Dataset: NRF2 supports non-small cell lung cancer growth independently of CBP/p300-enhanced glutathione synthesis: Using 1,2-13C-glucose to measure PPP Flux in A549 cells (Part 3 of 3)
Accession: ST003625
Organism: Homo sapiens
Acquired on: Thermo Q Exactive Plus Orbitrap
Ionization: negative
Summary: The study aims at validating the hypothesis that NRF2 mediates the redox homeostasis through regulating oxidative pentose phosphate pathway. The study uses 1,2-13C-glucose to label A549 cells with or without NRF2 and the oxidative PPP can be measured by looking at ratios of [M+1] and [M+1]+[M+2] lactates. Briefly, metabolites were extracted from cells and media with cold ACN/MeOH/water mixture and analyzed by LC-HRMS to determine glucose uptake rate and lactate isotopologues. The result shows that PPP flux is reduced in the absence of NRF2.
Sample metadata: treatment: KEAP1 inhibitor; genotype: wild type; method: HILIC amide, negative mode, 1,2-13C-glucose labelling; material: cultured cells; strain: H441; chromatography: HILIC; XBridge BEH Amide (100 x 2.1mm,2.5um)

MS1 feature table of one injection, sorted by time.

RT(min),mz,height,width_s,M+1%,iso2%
5.04,425.146,1.1e7,3,12,3
5.04,197.057,8.3e6,5,6,3
5.04,608.212,5.4e6,3,21,7
5.04,280.036,5.3e6,6,6,-
5.05,78.958,1.6e7,2,-,-
5.06,60.016,1.3e7,2,1,-
5.08,505.989,6.1e6,8,-,-
5.09,88.987,7.2e6,3,-,-
5.10,579.027,1.4e7,2,21,-
5.10,581.034,1.4e7,2,43,-
5.10,402.995,5.3e6,2,24,13
5.11,88.987,6.5e6,1,-,-
5.12,422.088,5.5e6,3,18,8
5.14,96.968,1.2e7,3,-,-
5.14,115.003,8.2e6,3,-,-
5.14,88.987,7.2e6,2,-,-
5.14,60.016,1.3e7,8,-,-
5.17,78.958,8.0e6,2,-,-
5.18,96.968,1.3e7,3,-,-
5.19,172.957,1.3e7,3,-,-
5.19,305.069,1.3e8,2,27,-
5.19,611.145,6.3e7,2,26,17
5.19,197.057,7.1e6,3,6,3
5.20,196.994,8.4e6,3,3,7
5.24,78.958,5.8e6,3,-,-
5.24,60.016,1.3e7,3,-,-
5.25,96.968,1.0e7,5,-,-
5.26,88.987,7.8e6,6,-,-
5.26,115.003,5.9e6,6,-,-
5.28,88.987,7.7e6,2,-,-
5.31,88.987,7.9e6,4,3,1
5.32,191.019,4.3e7,34,14,-
5.34,60.016,1.3e7,5,-,-
5.34,115.003,9.8e6,4,-,-
5.35,173.104,2.4e7,4,6,-
5.35,60.016,1.4e7,2,-,-
5.37,135.020,1.5e7,42,-,-
5.38,60.016,1.2e7,2,-,-
5.41,155.001,5.2e6,3,-,-
5.43,96.968,7.4e6,3,-,-
5.44,60.016,1.3e7,5,-,-
5.44,88.987,5.8e6,5,-,-
5.44,61.017,5.3e6,6,-,-
5.44,193.026,1.9e7,33,-,-
5.49,60.016,1.3e7,2,-,-
5.50,96.968,6.9e6,1,-,-
5.52,60.016,1.3e7,1,-,-
5.53,96.968,6.6e6,2,-,-
5.55,134.017,7.7e6,2,-,-
5.56,60.016,1.3e7,1,-,-
5.56,61.017,5.3e6,2,-,-
5.58,115.003,7.1e6,10,-,-
5.58,116.927,6.2e6,6,-,-
5.58,61.017,5.5e6,4,-,-
5.59,155.001,5.2e6,2,-,-
5.59,60.016,1.2e7,2,-,-
5.62,60.016,1.3e7,3,-,-
5.63,96.968,5.9e6,2,-,-
5.63,155.001,5.5e6,4,-,-
5.65,60.016,1.3e7,2,-,-
5.65,116.927,6.3e6,5,-,-
5.66,96.968,5.3e6,4,-,-
5.68,60.016,1.3e7,3,-,-
5.70,116.927,6.6e6,3,-,-
5.71,61.017,5.6e6,18,-,-
5.71,155.001,5.2e6,3,-,-
5.71,60.016,1.4e7,6,-,-
5.76,96.968,5.5e6,2,-,-
5.80,116.927,6.9e6,9,-,-
5.82,155.001,5.4e6,9,-,-
5.84,172.957,5.9e6,7,-,-
5.84,60.016,1.3e7,4,-,-
5.89,155.001,5.4e6,5,-,-
5.90,116.927,6.9e6,3,-,-
5.91,60.016,1.4e7,4,-,-
5.92,115.003,5.8e6,8,-,-
5.93,60.016,1.2e7,2,-,-
5.94,116.927,6.9e6,1,-,-
5.94,60.016,1.3e7,1,-,-
5.96,61.987,5.3e6,3,-,-
5.98,61.987,5.4e6,1,-,-
6.00,60.016,1.2e7,2,-,-
6.00,61.987,5.5e6,3,-,-
6.01,60.016,1.3e7,2,-,-
6.01,61.017,5.3e6,1,-,-
6.05,61.987,5.7e6,2,-,-
6.05,155.001,5.3e6,8,3,-
6.05,172.957,1.0e7,20,-,-
6.06,60.016,1.3e7,3,-,-
6.10,60.016,1.3e7,3,-,-
6.10,61.987,5.6e6,3,-,-
6.14,60.016,1.3e7,1,-,-
6.15,60.016,1.3e7,3,-,-
6.16,116.927,5.8e6,5,-,-
6.18,116.927,6.2e6,2,-,-
6.20,60.016,1.2e7,1,-,-
6.21,61.987,5.6e6,8,-,-
6.29,116.927,6.3e6,4,-,-
6.31,60.016,1.3e7,3,-,-
6.32,61.017,5.3e6,1,-,-
